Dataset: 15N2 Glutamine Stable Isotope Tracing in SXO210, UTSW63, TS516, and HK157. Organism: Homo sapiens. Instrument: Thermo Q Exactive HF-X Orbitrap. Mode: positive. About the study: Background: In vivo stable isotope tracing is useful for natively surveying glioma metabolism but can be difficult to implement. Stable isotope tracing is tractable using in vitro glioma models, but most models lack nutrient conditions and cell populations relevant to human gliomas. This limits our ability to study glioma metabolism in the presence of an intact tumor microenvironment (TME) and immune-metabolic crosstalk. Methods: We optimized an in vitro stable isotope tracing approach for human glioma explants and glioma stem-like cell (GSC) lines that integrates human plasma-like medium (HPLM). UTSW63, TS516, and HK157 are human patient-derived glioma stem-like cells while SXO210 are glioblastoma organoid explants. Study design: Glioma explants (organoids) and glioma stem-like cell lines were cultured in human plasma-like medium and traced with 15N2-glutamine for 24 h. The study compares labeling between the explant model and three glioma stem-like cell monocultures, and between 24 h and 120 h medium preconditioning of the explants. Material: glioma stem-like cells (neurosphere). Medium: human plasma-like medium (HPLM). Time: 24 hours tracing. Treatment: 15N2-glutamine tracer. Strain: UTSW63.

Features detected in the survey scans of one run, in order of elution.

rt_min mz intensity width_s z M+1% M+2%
12.83 159.112 2.9e4 15 - - -
12.83 228.195 2.4e4 21 - - -
12.83 395.943 2.3e4 41 - - -
12.85 124.085 3.2e4 69 - - -
12.85 209.012 2.2e4 34 - - -
12.85 98.918 2.0e4 14 - - -
12.87 167.996 5.8e4 32 - - -
12.87 129.102 3.9e4 19 - - -
12.87 338.907 3.7e4 29 - - -
12.87 352.936 3.2e4 13 - - -
12.87 178.986 2.8e4 12 - - -
12.87 110.060 2.6e4 50 - - -
12.87 163.037 2.4e4 7 - - -
12.87 316.914 2.0e4 7 - - -
12.87 215.027 2.0e4 26 - - -
12.89 191.076 5.1e4 14 - - -
12.89 434.866 3.8e4 41 - - -
12.89 363.045 2.9e4 21 - - -
12.89 85.076 2.8e4 16 - - -
12.89 330.071 2.8e4 9 - - -
12.89 588.881 2.7e4 22 - - -
12.89 134.081 2.0e4 11 - - -
12.91 136.061 1.8e5 20 - - -
12.91 313.112 2.7e4 37 - - -
12.93 140.985 2.1e5 41 - - -
12.93 97.039 7.4e4 136 - - -
12.93 270.953 6.7e4 33 - - -
12.93 292.934 4.6e4 28 - - -
12.93 385.027 2.6e4 13 - - -
12.93 178.035 2.6e4 26 - - -
12.93 626.837 2.1e4 9 - - -
12.95 314.916 1.2e5 125 - - -
12.95 113.070 4.8e4 7 - - -
12.95 145.007 3.8e4 11 - - -
12.95 153.981 3.7e4 20 - - -
12.95 371.996 2.9e4 7 - - -
12.95 93.070 2.1e4 18 - - -
12.95 455.813 2.0e4 14 - - -
12.97 412.887 3.4e4 68 - - -
12.97 112.954 2.2e4 19 - - -
12.97 82.026 1.9e4 19 - - -
12.99 250.024 1.9e5 32 - - -
12.99 276.961 7.8e4 49 - - -
12.99 90.074 4.4e4 13 - - -
12.99 394.874 3.9e4 36 - - -
12.99 299.923 2.9e4 46 - - -
12.99 188.907 2.9e4 34 - - -
12.99 193.133 2.4e4 20 - - -
12.99 263.081 2.2e4 14 - - -
12.99 177.086 2.2e4 18 - - -
12.99 476.796 2.1e4 9 - - -
13.01 158.165 3.1e4 21 - - -
13.01 141.065 3.1e4 41 - - -
13.01 172.096 2.3e4 11 - - -
13.01 258.951 2.2e4 13 - - -
13.03 254.979 1.1e5 29 - - -
13.03 526.811 3.1e4 6 - - -
13.03 124.024 2.6e4 21 - - -
13.03 138.066 2.0e4 13 - - -
13.05 250.037 2.9e4 23 - - -
13.05 107.085 2.2e4 16 - - -
13.05 138.054 2.2e4 12 - - -
13.05 545.997 2.1e4 7 - - -
13.05 200.967 2.1e4 18 - - -
13.07 118.065 3.3e4 18 - - -
13.07 237.992 3.2e4 54 - - -
13.07 810.740 2.9e4 8 - - -
13.07 510.837 2.8e4 41 - - -
13.07 121.101 2.7e4 6 - - -
13.07 185.059 2.7e4 11 - - -
13.07 240.097 2.0e4 13 - - -
13.09 253.043 2.7e4 18 - - -
13.09 445.134 2.6e4 9 - - -
13.09 186.039 2.6e4 9 - - -
13.11 172.975 8.9e4 33 - - -
13.11 122.056 7.8e4 82 - - -
13.11 150.026 4.0e4 28 - - -
13.11 628.380 2.5e4 12 - - -
13.11 387.148 2.1e4 9 - - -
13.12 111.091 6.8e4 248 - - -
13.12 512.841 4.3e4 25 - - -
13.12 125.107 3.5e4 43 - - -
13.12 588.798 2.9e4 30 - - -
13.12 317.003 2.5e4 37 - - -
13.14 240.094 3.6e4 30 - - -
13.14 336.943 3.3e4 25 - - -
13.14 244.190 2.1e4 12 - - -
13.14 460.821 2.1e4 8 - - -
13.16 370.120 3.5e4 30 - - -
13.16 230.915 3.3e4 9 - - -
13.16 222.087 3.3e4 35 - - -
13.16 134.117 2.9e4 11 - - -
13.16 480.851 2.6e4 14 - - -
13.16 373.954 2.5e4 23 - - -
13.18 139.050 3.7e4 40 - - -
13.18 542.813 3.0e4 11 - - -
13.18 432.886 2.1e4 8 - - -
13.20 137.070 6.1e4 29 - - -
13.20 266.864 3.6e4 22 - - -
13.20 334.910 3.3e4 68 - - -
